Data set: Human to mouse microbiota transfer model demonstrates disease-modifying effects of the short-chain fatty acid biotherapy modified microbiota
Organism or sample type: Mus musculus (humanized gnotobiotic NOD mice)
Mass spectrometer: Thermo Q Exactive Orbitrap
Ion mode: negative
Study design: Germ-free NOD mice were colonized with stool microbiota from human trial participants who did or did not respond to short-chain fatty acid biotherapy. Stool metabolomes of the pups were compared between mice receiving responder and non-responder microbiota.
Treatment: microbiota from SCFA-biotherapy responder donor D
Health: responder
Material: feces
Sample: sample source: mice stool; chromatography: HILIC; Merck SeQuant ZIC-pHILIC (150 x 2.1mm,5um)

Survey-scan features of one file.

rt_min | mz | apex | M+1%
12.16 | 118.0410 | 2.1e5 | -
12.16 | 306.0865 | 2.1e5 | -
12.18 | 277.1165 | 4.5e5 | -
12.18 | 192.0424 | 4.1e5 | -
12.18 | 197.0052 | 3.4e5 | -
12.18 | 233.0278 | 2.8e5 | -
12.18 | 301.1402 | 2.3e5 | -
12.19 | 94.9805 | 1.7e6 | -
12.19 | 190.0543 | 5.5e5 | -
12.19 | 218.9943 | 5.0e5 | -
12.19 | 302.1355 | 4.3e5 | -
12.19 | 226.0385 | 2.7e5 | -
12.19 | 308.0890 | 2.5e5 | -
12.21 | 409.0418 | 1.5e6 | -
12.21 | 199.0083 | 1.0e6 | -
12.21 | 258.0979 | 9.7e5 | -
12.21 | 205.0349 | 7.3e5 | -
12.21 | 203.0925 | 7.1e5 | -
12.21 | 569.1142 | 6.3e5 | -
12.21 | 228.0876 | 6.0e5 | -
12.21 | 149.0233 | 5.5e5 | -
12.21 | 149.0356 | 5.0e5 | -
12.21 | 395.1200 | 4.1e5 | -
12.21 | 149.0620 | 4.0e5 | -
12.21 | 431.0236 | 3.7e5 | -
12.21 | 299.0997 | 3.2e5 | -
12.21 | 827.1643 | 2.9e5 | -
12.21 | 269.1256 | 2.5e5 | -
12.21 | 344.0977 | 2.0e5 | -
12.21 | 211.0195 | 2.0e5 | -
12.22 | 149.0331 | 5.0e5 | -
12.22 | 302.0456 | 4.5e5 | -
12.22 | 199.0166 | 2.7e5 | -
12.22 | 370.1341 | 2.2e5 | -
12.22 | 237.0407 | 2.1e5 | -
12.22 | 313.0561 | 2.0e5 | -
12.24 | 128.0716 | 1.0e6 | -
12.24 | 293.0452 | 3.0e5 | -
12.24 | 125.0355 | 2.0e5 | -
12.26 | 198.0160 | 1.1e6 | -
12.26 | 244.0936 | 5.8e5 | -
12.26 | 413.0793 | 5.6e5 | 63
12.26 | 322.1146 | 3.2e5 | -
12.26 | 408.1510 | 2.8e5 | -
12.27 | 162.0308 | 1.1e6 | -
12.27 | 316.0661 | 6.8e5 | -
12.27 | 333.1458 | 5.9e5 | -
12.27 | 240.0988 | 4.8e5 | -
12.27 | 171.0411 | 3.8e5 | -
12.27 | 207.0080 | 2.7e5 | -
12.27 | 311.1234 | 2.2e5 | -
12.27 | 383.0248 | 2.2e5 | -
12.29 | 275.0769 | 2.0e6 | 12
12.29 | 385.0923 | 8.5e5 | 29
12.29 | 259.0710 | 6.3e5 | -
12.29 | 201.0770 | 5.3e5 | -
12.29 | 287.1373 | 4.7e5 | -
12.29 | 334.8960 | 3.8e5 | -
12.29 | 268.0131 | 3.1e5 | -
12.29 | 248.0586 | 2.1e5 | -
12.30 | 159.0298 | 3.4e5 | -
12.30 | 132.0665 | 2.3e5 | -
12.32 | 239.1149 | 9.8e5 | -
12.32 | 272.9218 | 2.6e5 | -
12.32 | 284.0556 | 2.5e5 | -
12.32 | 234.0616 | 2.2e5 | -
12.33 | 181.0175 | 6.8e5 | -
12.33 | 254.0775 | 5.4e5 | -
12.33 | 344.1463 | 3.9e5 | -
12.33 | 381.0278 | 3.4e5 | -
12.33 | 369.1780 | 3.2e5 | -
12.35 | 215.0561 | 1.3e6 | -
12.35 | 272.1250 | 1.2e6 | -
12.35 | 511.0847 | 6.1e5 | 21
12.35 | 387.1406 | 4.1e5 | -
12.36 | 152.9862 | 5.4e5 | -
12.36 | 176.0563 | 5.0e5 | -
12.38 | 122.0854 | 1.6e6 | -
12.38 | 312.9143 | 2.2e5 | -
12.39 | 204.0511 | 6.3e5 | -
12.39 | 294.9033 | 5.9e5 | -
12.39 | 188.0928 | 4.0e5 | -
12.41 | 200.0564 | 2.1e6 | 7
12.41 | 269.0695 | 1.7e6 | 12
12.41 | 160.0614 | 5.9e5 | -
12.41 | 289.1048 | 4.1e5 | -
12.41 | 458.1526 | 2.3e5 | -
12.41 | 283.0678 | 2.1e5 | -
12.42 | 208.0472 | 7.0e5 | -
12.42 | 282.0597 | 4.0e5 | -
12.42 | 495.1457 | 3.3e5 | -
12.42 | 290.0543 | 3.1e5 | -
12.44 | 233.1029 | 1.2e6 | 12
12.44 | 150.0420 | 7.8e5 | -
12.44 | 114.0195 | 4.4e5 | -
12.45 | 187.1086 | 1.2e6 | -
12.45 | 264.0600 | 5.4e5 | -
12.45 | 306.1197 | 4.3e5 | -
12.45 | 341.0984 | 3.0e5 | -
12.45 | 150.0171 | 3.0e5 | -
12.45 | 230.1144 | 2.6e5 | -
12.45 | 427.1455 | 2.6e5 | -
12.47 | 255.0705 | 1.6e6 | -
12.47 | 216.0987 | 1.0e6 | -
12.47 | 341.1469 | 3.2e5 | -
12.47 | 242.1142 | 2.8e5 | -
12.47 | 240.0278 | 2.7e5 | -
12.47 | 273.1453 | 2.3e5 | -
12.47 | 172.0243 | 2.3e5 | -
12.47 | 306.0644 | 2.1e5 | -
12.47 | 276.0488 | 2.1e5 | -
12.47 | 230.0300 | 2.0e5 | -
12.47 | 614.1919 | 2.0e5 | -
12.47 | 209.0910 | 2.0e5 | -
12.48 | 228.9316 | 2.2e6 | -
12.48 | 185.0124 | 1.1e6 | -
12.48 | 278.0880 | 9.7e5 | -
12.48 | 276.1088 | 7.8e5 | -
12.48 | 137.0352 | 4.7e5 | -
12.48 | 320.0986 | 4.7e5 | -
12.48 | 211.0612 | 2.2e5 | -
12.48 | 335.0561 | 2.1e5 | -
12.50 | 136.0879 | 1.1e6 | -
12.50 | 345.0801 | 5.4e5 | -
12.50 | 240.0512 | 4.4e5 | -
12.50 | 244.0208 | 3.1e5 | -
12.50 | 203.9970 | 3.0e5 | -
12.50 | 166.0437 | 2.5e5 | -
12.51 | 180.0777 | 1.9e6 | -
12.51 | 249.0050 | 6.9e5 | -
12.51 | 192.9812 | 3.3e5 | -
12.53 | 228.0989 | 1.7e6 | 8
12.53 | 257.0778 | 6.4e5 | -
12.53 | 210.0774 | 5.2e5 | -
12.53 | 227.0671 | 3.1e5 | -
12.53 | 222.0079 | 3.1e5 | -
12.53 | 197.0562 | 3.1e5 | -
12.53 | 87.0086 | 2.6e5 | -
12.53 | 144.9576 | 2.2e5 | -
12.54 | 222.0498 | 3.2e5 | -
12.54 | 226.9849 | 3.0e5 | -
12.54 | 174.9682 | 2.2e5 | -
12.56 | 304.0490 | 5.6e5 | -
12.56 | 250.0813 | 3.2e5 | -
12.56 | 275.0232 | 3.0e5 | -
12.56 | 181.0811 | 2.1e5 | -
12.57 | 206.9497 | 1.6e6 | -
12.57 | 266.0780 | 8.3e5 | -
12.57 | 334.0522 | 2.3e5 | -
12.57 | 132.5354 | 2.2e5 | -
12.59 | 289.1404 | 5.4e5 | -
12.59 | 145.9835 | 4.4e5 | -
12.59 | 333.0285 | 3.5e5 | -
12.59 | 364.1153 | 3.0e5 | -
12.59 | 253.1192 | 2.2e5 | -
12.60 | 174.0406 | 4.3e5 | -
12.60 | 159.0410 | 3.7e5 | -
12.60 | 210.0882 | 3.0e5 | -
12.60 | 198.0770 | 2.4e5 | -
12.60 | 327.0868 | 2.3e5 | -
12.60 | 242.0524 | 2.3e5 | -
12.60 | 281.1127 | 2.0e5 | -
12.62 | 120.0698 | 8.0e5 | -
12.62 | 175.0721 | 7.1e5 | -
12.62 | 229.0278 | 5.9e5 | -
12.62 | 182.0129 | 4.2e5 | -
12.62 | 370.1255 | 4.0e5 | -
12.62 | 227.0001 | 3.1e5 | -
12.62 | 238.0309 | 2.5e5 | -
12.62 | 228.9573 | 2.1e5 | -
12.63 | 300.1201 | 1.3e6 | 19
12.63 | 163.0611 | 1.1e6 | -
12.63 | 158.0821 | 9.3e5 | -
12.63 | 403.1207 | 6.0e5 | -
12.63 | 223.0438 | 4.4e5 | -
12.63 | 278.0450 | 4.1e5 | -
12.63 | 208.0707 | 2.0e5 | -
12.65 | 155.0019 | 1.8e6 | -
12.65 | 271.1297 | 1.6e6 | -
12.65 | 276.0734 | 4.4e5 | -
12.65 | 172.0463 | 2.6e5 | -
12.65 | 243.0985 | 2.4e5 | -
12.65 | 160.0402 | 2.1e5 | -
12.66 | 175.0610 | 1.0e6 | 12
12.66 | 268.0825 | 5.4e5 | -
12.66 | 198.0389 | 3.7e5 | -
12.66 | 287.1248 | 3.7e5 | -
12.66 | 213.0391 | 3.4e5 | -
12.66 | 410.0450 | 2.8e5 | -
12.66 | 128.0101 | 2.6e5 | -
12.66 | 319.1007 | 2.3e5 | -
12.66 | 339.0727 | 2.2e5 | -
12.66 | 176.0926 | 2.2e5 | -
12.66 | 145.9785 | 2.1e5 | -
12.68 | 330.0608 | 2.5e6 | 13
12.68 | 381.1390 | 2.1e6 | 16
12.68 | 168.0777 | 9.8e5 | -
12.68 | 297.1204 | 7.2e5 | -
12.68 | 96.9881 | 2.4e5 | -
12.68 | 355.1504 | 2.4e5 | -
12.69 | 245.0430 | 2.2e6 | 9
12.69 | 303.1197 | 1.8e6 | 13
12.69 | 287.0520 | 7.7e5 | -
12.69 | 202.0601 | 4.8e5 | -
12.69 | 343.1026 | 4.8e5 | -
12.69 | 304.0663 | 4.4e5 | -
12.69 | 352.0427 | 4.1e5 | -
12.69 | 252.0876 | 3.4e5 | -
12.69 | 298.1051 | 3.1e5 | -
12.69 | 325.9844 | 2.8e5 | -
12.69 | 115.0530 | 2.0e5 | -
12.71 | 282.0841 | 2.5e6 | -
12.71 | 321.0827 | 7.7e5 | -
12.71 | 293.1118 | 3.5e5 | -
12.71 | 114.0418 | 3.3e5 | -
12.71 | 114.0640 | 3.1e5 | -
12.71 | 124.0015 | 2.9e5 | -
12.71 | 272.1334 | 2.6e5 | -
12.71 | 439.1560 | 2.1e5 | -
12.72 | 325.1007 | 4.5e5 | -
12.72 | 267.0254 | 4.0e5 | -
12.72 | 347.1106 | 3.7e5 | -
12.72 | 114.0663 | 2.6e5 | -
12.72 | 111.0199 | 2.2e5 | -
12.72 | 252.0505 | 2.2e5 | -
12.74 | 203.0672 | 1.7e6 | -
12.74 | 196.0726 | 1.0e6 | -
12.74 | 299.0887 | 8.3e5 | -
12.74 | 213.0880 | 3.9e5 | -
12.74 | 373.1247 | 3.4e5 | -
12.74 | 385.1609 | 3.4e5 | -
12.75 | 140.9780 | 1.5e6 | -
12.75 | 283.0929 | 5.2e5 | -
12.75 | 152.0828 | 4.3e5 | -
12.75 | 169.0176 | 3.4e5 | -
12.75 | 218.0547 | 3.3e5 | -
12.75 | 391.1348 | 3.2e5 | -
12.75 | 300.0076 | 3.1e5 | -
12.75 | 162.0178 | 2.2e5 | -
12.75 | 366.1152 | 2.1e5 | -
12.77 | 207.0508 | 1.6e6 | -
12.77 | 178.0720 | 1.2e6 | -
12.77 | 199.0283 | 9.2e5 | -
12.77 | 339.0952 | 5.2e5 | -
12.77 | 117.0192 | 3.2e5 | -
12.77 | 341.0919 | 2.6e5 | -
12.78 | 94.9805 | 1.9e6 | -
12.78 | 234.0355 | 6.2e5 | -
12.78 | 318.0822 | 5.9e5 | -
12.78 | 250.1294 | 4.7e5 | -
12.78 | 286.1882 | 3.7e5 | -
12.78 | 292.1047 | 3.7e5 | -
12.78 | 219.0983 | 3.7e5 | -
12.78 | 559.1866 | 2.6e5 | -
12.78 | 203.0925 | 2.3e5 | -
12.80 | 398.0744 | 2.4e6 | 47
12.80 | 302.0879 | 1.9e6 | -
12.80 | 122.0246 | 1.6e6 | 8
12.80 | 797.1564 | 1.1e6 | 44
12.80 | 313.0564 | 2.9e5 | -
12.80 | 335.1467 | 2.4e5 | -
12.80 | 221.0121 | 2.2e5 | -
12.82 | 194.0433 | 2.2e6 | -
12.82 | 325.0782 | 4.0e5 | -
12.82 | 281.0880 | 3.5e5 | -
12.82 | 129.0556 | 3.4e5 | -
12.82 | 225.0496 | 2.6e5 | -
12.82 | 371.1566 | 2.0e5 | -
12.83 | 284.0757 | 8.6e5 | -
12.83 | 188.9950 | 3.5e5 | -
12.83 | 218.1032 | 2.5e5 | -
12.85 | 263.0969 | 6.2e5 | -
12.85 | 246.0615 | 5.1e5 | -
12.85 | 258.1821 | 3.8e5 | -
12.85 | 124.0072 | 3.4e5 | -
12.85 | 368.0980 | 2.6e5 | -
12.85 | 169.0097 | 2.2e5 | -
12.85 | 217.0465 | 2.1e5 | -
12.86 | 319.1153 | 5.2e5 | -
12.86 | 118.0509 | 3.5e5 | -
12.86 | 224.0673 | 2.9e5 | -
12.86 | 156.0777 | 2.4e5 | -
12.86 | 349.0232 | 2.1e5 | -
12.88 | 255.0622 | 2.3e5 | -
12.88 | 306.0581 | 2.2e5 | -
12.88 | 161.0566 | 2.2e5 | -
12.88 | 303.0916 | 2.2e5 | -
12.88 | 327.0698 | 2.2e5 | -
12.88 | 205.0356 | 2.1e5 | -
12.88 | 714.4752 | 2.1e5 | -
12.88 | 301.1274 | 2.0e5 | -
12.89 | 154.0144 | 1.5e6 | 8
12.89 | 129.0193 | 8.4e5 | -
12.89 | 162.0771 | 8.1e5 | -
12.89 | 281.0659 | 5.8e5 | -
12.89 | 190.0720 | 5.5e5 | -
12.89 | 110.0246 | 4.4e5 | -
12.89 | 197.0680 | 4.0e5 | -
12.92 | 284.0444 | 1.1e6 | -
12.92 | 154.0620 | 6.6e5 | -
12.92 | 307.0965 | 5.5e5 | -
12.92 | 148.0767 | 3.7e5 | -
12.92 | 357.0766 | 3.4e5 | -
12.92 | 126.9049 | 2.9e5 | -
12.92 | 330.1307 | 2.8e5 | -
12.92 | 213.0771 | 2.2e5 | -
12.94 | 220.1189 | 1.3e6 | 9
12.94 | 348.0811 | 5.8e5 | -
12.94 | 193.0715 | 4.9e5 | -
12.94 | 359.0889 | 4.5e5 | 27
12.94 | 183.0276 | 2.5e5 | -
12.94 | 144.0301 | 2.5e5 | -
12.95 | 158.1185 | 1.0e6 | -
12.95 | 304.1030 | 5.4e5 | -
12.95 | 260.0539 | 2.5e5 | -
12.97 | 267.0721 | 1.9e6 | -
12.97 | 94.9805 | 1.9e6 | -
12.97 | 288.1215 | 7.3e5 | -
12.97 | 165.0550 | 3.9e5 | -
12.97 | 539.1035 | 3.4e5 | -
12.97 | 99.0450 | 3.1e5 | -
12.97 | 449.1294 | 2.9e5 | -
12.97 | 151.0400 | 2.4e5 | -
12.97 | 269.0781 | 2.1e5 | -
12.97 | 506.2103 | 2.1e5 | -
12.98 | 167.0209 | 1.5e6 | -
12.98 | 140.9656 | 5.1e5 | -
12.98 | 144.1028 | 4.6e5 | -
12.98 | 185.0125 | 4.6e5 | -
12.98 | 222.0982 | 3.5e5 | -
12.98 | 331.1166 | 2.2e5 | -
13.00 | 405.0707 | 1.1e6 | -
13.00 | 206.1032 | 4.5e5 | -
13.00 | 187.0224 | 3.9e5 | -
13.00 | 328.1027 | 2.5e5 | -
13.00 | 165.0654 | 2.4e5 | -
13.00 | 186.0883 | 2.2e5 | -
13.01 | 152.9957 | 1.7e6 | -
13.01 | 190.0937 | 9.3e5 | -
13.01 | 365.0128 | 2.7e5 | -
13.03 | 94.9804 | 2.0e6 | -
13.03 | 242.0411 | 8.3e5 | -
13.03 | 213.0073 | 3.7e5 | -
13.03 | 450.1248 | 2.4e5 | -
13.03 | 318.0668 | 2.3e5 | -
13.04 | 237.0403 | 2.5e6 | -
13.04 | 362.1831 | 1.9e6 | 20
13.04 | 282.1090 | 1.2e6 | 15
13.04 | 343.0311 | 9.4e5 | -
13.04 | 113.0355 | 4.8e5 | -
13.04 | 132.0665 | 4.1e5 | -
13.04 | 328.1336 | 3.7e5 | -
13.04 | 212.0757 | 2.5e5 | -
13.07 | 295.1036 | 9.7e5 | -
13.07 | 204.0511 | 8.0e5 | 15
13.07 | 181.0608 | 5.0e5 | -
13.07 | 275.1087 | 4.3e5 | -
13.07 | 308.0126 | 3.8e5 | -
13.07 | 203.0531 | 2.5e5 | -
13.07 | 171.0297 | 2.3e5 | -
13.07 | 241.0309 | 2.1e5 | -
13.09 | 245.1141 | 6.3e5 | -
13.09 | 151.0610 | 5.3e5 | -
13.09 | 238.0442 | 4.1e5 | -
13.09 | 159.0662 | 3.2e5 | -
13.09 | 327.1311 | 2.8e5 | -
13.09 | 263.0385 | 2.7e5 | -
13.09 | 211.0278 | 2.5e5 | -
13.10 | 242.0668 | 8.6e5 | -
13.10 | 258.1087 | 8.6e5 | -
13.10 | 296.0868 | 5.4e5 | -
13.10 | 220.0614 | 5.3e5 | -
13.10 | 384.1644 | 3.3e5 | -
13.10 | 429.1475 | 2.8e5 | -
13.10 | 280.1039 | 2.7e5 | -
13.10 | 259.0936 | 2.2e5 | -
13.10 | 322.0932 | 2.1e5 | -
13.12 | 202.0720 | 1.5e6 | 10
13.12 | 409.2087 | 2.3e5 | -
13.13 | 201.0391 | 1.5e6 | -
13.13 | 229.0828 | 7.0e5 | -
13.13 | 300.0718 | 3.8e5 | -
13.13 | 279.0723 | 2.9e5 | -
13.13 | 230.1144 | 2.5e5 | -
13.13 | 403.1029 | 2.2e5 | -
13.13 | 515.3271 | 2.2e5 | -
13.15 | 228.0989 | 4.8e5 | -
13.15 | 269.0468 | 2.6e5 | -
13.15 | 433.0391 | 2.4e5 | -
13.16 | 182.9967 | 8.2e5 | -
13.16 | 222.9148 | 4.2e5 | -
13.16 | 340.1132 | 2.8e5 | -
13.16 | 195.9921 | 2.8e5 | -
13.16 | 384.0723 | 2.3e5 | -
13.16 | 179.0723 | 2.2e5 | -
13.16 | 283.0791 | 2.2e5 | -
13.16 | 186.0770 | 2.1e5 | -
13.16 | 401.1566 | 2.0e5 | -
13.18 | 334.0771 | 1.3e6 | -
13.18 | 411.0576 | 8.9e5 | -
